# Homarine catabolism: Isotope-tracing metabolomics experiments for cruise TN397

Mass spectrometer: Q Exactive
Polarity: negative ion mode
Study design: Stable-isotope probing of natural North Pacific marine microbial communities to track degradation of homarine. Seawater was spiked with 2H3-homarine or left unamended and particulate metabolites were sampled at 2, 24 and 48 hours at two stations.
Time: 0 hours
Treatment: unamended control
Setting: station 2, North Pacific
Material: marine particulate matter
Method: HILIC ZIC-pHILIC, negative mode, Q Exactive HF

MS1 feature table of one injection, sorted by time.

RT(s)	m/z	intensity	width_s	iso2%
92	375.166	1.7e5	8	-
92	595.260	5.6e4	7	-
93	159.007	2.6e5	6	-
93	165.019	1.6e5	7	-
93	214.968	1.5e5	6	-
93	169.086	5.0e4	15	-
95	197.081	3.7e5	7	-
95	242.176	3.2e5	8	-
95	129.091	2.8e5	6	-
95	171.102	1.7e5	15	-
95	151.039	1.2e5	6	-
95	261.128	8.8e4	6	-
95	139.062	6.9e4	19	-
95	233.103	5.9e4	10	-
97	145.086	1.5e5	6	-
97	329.124	1.1e5	11	-
97	173.118	6.5e4	4	-
97	185.027	4.8e4	7	-
97	158.911	1.7e5	8	-
97	160.911	1.5e5	7	-
97	163.112	6.5e4	12	-
97	333.119	6.1e4	6	-
97	230.104	5.7e4	6	-
97	115.014	5.5e4	11	-
97	99.008	4.6e4	8	-
97	134.046	4.6e4	14	-
98	207.012	3.2e5	6	-
98	227.092	2.5e5	8	-
98	273.098	1.6e5	8	-
98	229.156	1.1e5	10	-
98	239.140	6.9e4	55	-
98	91.039	6.9e4	105	-
98	149.009	4.4e4	6	-
99	165.040	3.3e5	9	-
99	112.984	2.4e5	5	-
99	115.006	5.9e4	17	-
99	178.061	5.8e4	27	-
99	134.054	5.4e4	49	-
99	381.089	4.5e4	4	-
100	300.182	2.3e5	8	-
100	73.016	1.6e5	31	-
100	97.003	4.7e4	13	-
101	68.024	8.7e4	21	-
101	155.071	6.2e4	11	-
101	124.042	4.3e4	7	-
102	465.198	3.7e5	10	-
102	389.146	1.1e5	10	-
102	228.160	5.7e4	4	-
102	311.169	4.8e4	12	-
102	89.042	4.5e4	8	-
103	255.087	5.3e5	7	-
103	163.076	5.9e4	12	-
103	111.008	5.2e4	16	-
104	224.985	2.0e5	6	-
104	61.002	1.1e5	5	-
104	375.130	8.6e4	9	-
104	193.073	6.3e4	12	-
104	129.045	4.9e4	8	-
104	152.034	4.7e4	6	-
105	137.023	3.3e5	6	-
105	119.060	2.5e5	19	-
105	61.027	1.1e5	18	-
105	117.020	9.7e4	17	-
105	237.089	6.6e4	32	-
105	105.982	6.6e4	6	-
105	106.097	6.5e4	12	-
105	151.050	6.5e4	24	-
105	170.046	5.8e4	8	-
105	221.154	5.8e4	43	-
105	147.084	5.7e4	7	-
105	249.178	5.6e4	12	-
106	129.055	2.9e5	11	-
106	180.033	1.3e5	5	-
106	107.049	1.2e5	8	-
106	199.007	9.4e4	6	-
106	183.102	8.3e4	10	-
106	153.091	7.9e4	17	-
106	169.014	7.1e4	8	-
106	131.043	6.8e4	35	-
106	99.044	5.2e4	30	-
106	185.046	4.9e4	7	-
106	103.029	4.5e4	8	-
107	241.072	1.6e5	15	-
107	248.766	7.5e4	9	-
107	211.912	4.9e4	13	-
108	305.124	1.8e5	9	-
108	163.039	1.7e5	8	-
108	166.062	1.0e5	7	-
108	179.034	9.8e4	10	-
108	223.097	7.7e4	7	-
108	153.019	5.9e4	8	-
108	82.048	5.5e4	11	-
108	187.133	4.9e4	11	-
108	175.098	4.9e4	8	-
108	113.060	4.5e4	6	-
108	148.070	4.4e4	12	-
108	95.060	1.6e5	20	-
108	61.027	1.1e5	5	-
108	223.061	6.0e4	5	-
108	164.065	5.1e4	21	-
109	61.001	4.6e5	5	-
109	160.083	1.1e5	10	-
109	215.056	1.1e5	7	-
109	215.093	8.7e4	17	-
109	333.120	6.8e4	12	-
109	115.006	5.6e4	10	-
109	129.030	4.5e4	8	-
110	98.955	2.7e5	8	-
110	138.019	1.6e5	8	-
110	245.103	1.2e5	8	-
110	169.051	1.1e5	15	-
110	63.999	9.9e4	295	-
111	111.044	7.3e4	22	-
112	131.070	4.2e5	6	-
112	219.052	2.1e5	7	-
112	117.019	1.3e5	4	-
112	291.109	9.2e4	9	-
112	66.017	9.1e4	19	-
112	110.024	8.2e4	28	-
112	99.008	6.4e4	14	-
112	165.091	5.8e4	6	-
112	147.056	5.1e4	9	-
113	200.094	1.6e5	31	-
113	157.086	1.3e5	18	-
113	93.028	9.8e4	11	-
113	61.004	9.0e4	9	-
113	241.084	8.0e4	13	-
113	108.044	7.1e4	84	-
113	139.003	6.8e4	5	-
113	124.059	6.4e4	6	-
113	132.019	6.2e4	24	-
113	137.082	4.5e4	11	-
114	143.070	1.1e5	16	-
114	141.018	8.3e4	6	-
115	93.033	4.0e5	50	-
115	137.071	6.5e4	7	-
115	126.066	6.5e4	11	-
115	173.118	6.3e4	7	-
115	92.013	4.5e4	6	-
116	117.019	1.4e5	8	-
116	419.156	1.3e5	13	-
116	178.073	7.0e4	11	-
116	178.062	6.5e4	10	-
116	127.039	6.5e4	19	-
116	167.019	5.7e4	7	-
116	129.045	4.6e4	10	-
117	363.130	1.6e5	10	-
117	146.046	1.1e5	47	-
117	180.077	6.2e4	8	-
117	229.084	5.4e4	17	-
117	293.151	4.7e4	7	-
118	67.029	5.4e5	10	-
118	171.067	5.4e5	21	-
118	177.078	4.2e5	20	-
118	146.071	3.7e5	20	-
118	134.071	3.7e5	26	-
118	175.062	3.5e5	20	-
118	116.024	3.5e5	7	-
118	162.078	2.9e5	21	-
118	161.083	2.9e5	11	-
118	351.130	2.9e5	9	-
118	125.035	2.6e5	9	-
118	104.024	2.6e5	11	-
118	160.062	2.6e5	11	-
118	202.073	2.3e5	11	-
118	161.046	2.3e5	20	-
118	79.029	2.2e5	5	-
118	165.077	2.2e5	6	-
118	174.078	2.2e5	11	-
118	98.035	2.1e5	10	-
118	112.051	1.8e5	9	-
118	190.073	1.8e5	62	-
118	151.062	1.7e5	11	-
118	127.050	1.6e5	12	-
118	122.071	1.6e5	11	-
118	204.089	1.5e5	8	-
118	164.082	1.5e5	44	-
118	80.024	1.4e5	10	-
118	191.093	1.4e5	22	-
118	199.073	1.4e5	9	-
118	203.093	1.2e5	8	-
118	166.062	1.2e5	7	-
118	119.035	1.1e5	19	-
118	159.030	1.0e5	9	-
118	126.030	9.7e4	11	-
118	139.062	9.4e4	19	-
118	154.061	9.1e4	40	-
118	228.089	8.8e4	48	-
118	125.071	8.7e4	23	-
118	116.034	8.5e4	16	-
118	243.100	8.3e4	45	-
118	164.057	7.9e4	16	-
118	189.089	7.6e4	28	-
118	191.057	7.4e4	12	-
118	170.046	7.1e4	24	-
118	96.019	6.8e4	20	-
118	200.057	6.5e4	37	-
118	103.029	6.2e4	15	-
118	224.094	6.1e4	5	-
118	158.054	6.1e4	12	-
118	192.089	6.0e4	7	-
118	115.014	5.9e4	8	-
118	172.051	5.5e4	9	-
119	89.013	2.9e5	19	-
119	115.039	2.0e5	8	-
119	119.024	1.6e5	9	-
119	210.078	1.2e5	21	-
119	155.035	1.1e5	6	-
119	149.082	1.1e5	16	-
119	134.059	9.7e4	29	-
119	214.080	8.9e4	33	-
119	230.105	8.5e4	30	-
119	106.097	6.9e4	6	-
119	151.070	5.6e4	12	-
119	175.098	5.2e4	6	-
119	182.047	5.0e4	12	-
120	172.062	3.9e5	19	-
120	144.056	3.2e5	20	-
120	198.078	2.7e5	20	-
120	185.082	1.7e5	29	-
120	216.089	1.6e5	14	-
120	115.029	1.6e5	27	-
120	213.089	1.5e5	14	-
120	225.089	1.5e5	14	-
120	133.059	1.4e5	25	-
120	156.056	1.3e5	15	-
120	158.072	1.3e5	13	-
120	183.067	1.2e5	19	-
120	196.062	1.2e5	22	-
120	227.105	1.1e5	11	-
120	239.106	9.5e4	15	-
120	218.105	6.6e4	8	-
120	119.049	6.5e4	21	-
120	255.100	5.5e4	6	-
120	242.105	4.9e4	6	-
120	185.046	4.9e4	6	-
120	165.041	4.6e4	7	-
121	199.061	2.3e5	16	-
122	162.902	1.5e5	6	-
122	61.028	7.2e4	7	-
122	61.043	6.0e4	10	-
122	61.005	5.9e4	9	-
123	180.015	9.9e4	5	-
123	164.899	8.3e4	6	-
124	237.124	4.0e5	131	-
124	132.048	1.0e5	6	-
124	227.056	8.2e4	18	-
124	151.039	7.8e4	13	-
124	100.984	6.8e4	16	-
125	201.077	1.3e5	19	-
125	117.020	1.1e5	9	-
125	61.036	1.1e5	103	-
125	176.082	8.4e4	26	-
125	200.057	6.9e4	14	-
126	133.040	1.8e5	45	-
126	119.060	1.6e5	16	-
126	187.098	7.4e4	18	-
126	110.071	7.1e4	27	-
126	227.105	6.7e4	25	-
126	106.097	6.7e4	5	-
126	137.071	6.5e4	14	-
126	192.089	5.9e4	10	-
126	108.032	5.7e4	20	-
126	228.070	4.8e4	10	-
126	126.066	4.3e4	5	-
126	127.039	4.3e4	5	-
127	105.055	8.5e4	5	-
127	169.086	7.0e4	16	-
127	116.034	5.6e4	14	-
128	473.283	5.7e4	27	-
128	97.003	5.7e4	14	-
128	134.046	5.2e4	7	-
128	179.093	4.6e4	6	-
129	193.108	1.4e5	10	-
129	193.073	7.7e4	15	-
129	249.183	6.6e4	21	-
129	239.113	4.5e4	45	-
129	156.996	8.9e4	4	-
129	141.055	7.6e4	16	-
129	336.328	6.8e4	21	-
129	124.059	4.8e4	11	-
129	159.030	4.5e4	12	-
130	208.110	2.1e5	11	-
130	335.135	2.0e5	9	-
130	201.124	1.3e5	10	-
130	221.154	6.5e4	24	-
130	149.054	6.1e4	20	-
131	122.035	4.3e5	15	-
131	152.985	8.8e4	6	-
132	173.045	2.6e5	14	-
132	61.004	9.4e4	10	-
132	106.020	4.6e4	5	-
133	187.061	2.3e5	15	-
133	283.119	1.3e5	10	-
133	159.102	1.0e5	5	-
133	208.612	8.7e4	9	-
133	178.073	5.3e4	14	-
133	141.066	5.2e4	13	-
134	93.000	5.0e5	5	-
134	74.990	4.5e5	4	-
134	265.129	3.8e5	5	-
134	92.021	3.4e5	5	-
134	93.018	2.8e5	4	-
134	117.055	2.7e5	7	-
134	218.068	1.6e5	6	-
134	117.019	9.1e4	18	-
134	231.087	7.7e4	10	-
135	365.145	2.3e5	7	-
135	111.008	1.7e5	7	-
135	249.177	5.9e4	14	-
136	245.067	2.9e5	5	-
136	286.071	1.6e5	5	-
136	248.766	1.0e5	22	-
136	105.982	9.8e4	14	-
136	106.097	7.0e4	4	-
136	123.044	5.2e4	5	-
136	172.070	4.3e4	11	-
137	129.055	4.8e5	5	-
137	221.068	4.5e5	5	-
137	143.034	3.0e5	7	-
137	99.008	2.9e5	4	-
137	259.082	2.7e5	5	-
137	127.003	2.1e5	5	-
137	101.023	1.7e5	4	-
137	127.039	1.1e5	6	-
137	231.135	9.4e4	15	-
137	117.091	8.0e4	34	-
137	99.044	7.9e4	14	-
137	157.086	7.6e4	5	-
137	125.023	6.6e4	9	-
137	211.912	6.4e4	13	-
137	111.044	6.3e4	17	-
137	129.018	6.1e4	11	-
138	357.062	4.0e5	4	-
138	215.100	3.9e5	4	-
138	203.056	2.8e5	4	-
138	187.108	2.2e5	5	-
138	217.119	2.1e5	3	-
138	216.107	1.5e5	4	-
138	185.045	1.4e5	5	-
138	113.023	1.4e5	5	-
138	61.027	1.2e5	38	-
138	258.146	1.1e5	4	-
138	217.072	1.1e5	5	-
138	141.018	8.2e4	6	-
138	97.028	5.5e4	5	-
139	76.987	5.1e5	16	-
139	137.035	3.0e5	5	-
139	74.024	2.4e5	58	-
139	93.045	1.4e5	11	-
139	78.918	7.1e4	36	-
139	96.019	7.0e4	43	-
139	239.140	5.7e4	8	-
139	124.087	4.4e4	43	-
139	90.970	5.4e4	16	-
139	115.003	4.3e4	5	-
140	96.959	4.6e5	26	-
140	169.097	2.3e5	23	-
141	164.057	5.4e4	24	-
141	88.987	5.0e4	9	-
141	207.088	4.9e4	5	-
143	210.059	1.6e5	35	-
143	154.998	9.5e4	8	-
143	61.027	9.2e4	13	-
143	99.055	7.0e4	40	-
144	128.034	6.7e4	142	-
144	105.982	4.8e4	6	-
145	211.912	6.9e4	15	-
145	157.011	5.5e4	14	-
145	191.057	4.9e4	22	-
146	102.055	3.0e5	42	-
146	180.077	5.0e4	7	-
146	97.003	4.9e4	5	-
146	132.019	4.7e4	7	-
146	79.956	4.5e4	23	-
147	61.001	4.2e5	5	-
147	76.003	1.6e5	8	-
147	214.081	1.1e5	10	-
147	215.009	5.1e4	18	-
149	68.024	8.0e4	34	-
149	228.070	4.7e4	18	-
149	141.066	4.6e4	5	-
149	213.089	1.1e5	12	-
149	160.070	5.6e4	11	-
149	132.039	4.8e4	11	-
151	124.059	4.5e4	13	-
152	115.039	3.9e5	16	-
153	80.011	4.6e4	5	-
155	61.017	5.1e5	7	-
156	337.906	1.8e5	8	-
156	229.084	5.0e4	21	-
156	228.070	4.6e4	11	-
157	116.933	2.7e5	10	-
157	214.080	9.6e4	8	-
157	131.043	8.5e4	9	-
157	61.005	8.0e4	10	-
157	123.901	7.8e4	8	-
157	149.082	7.3e4	21	-
157	339.904	6.9e4	11	-
157	237.089	5.5e4	7	-
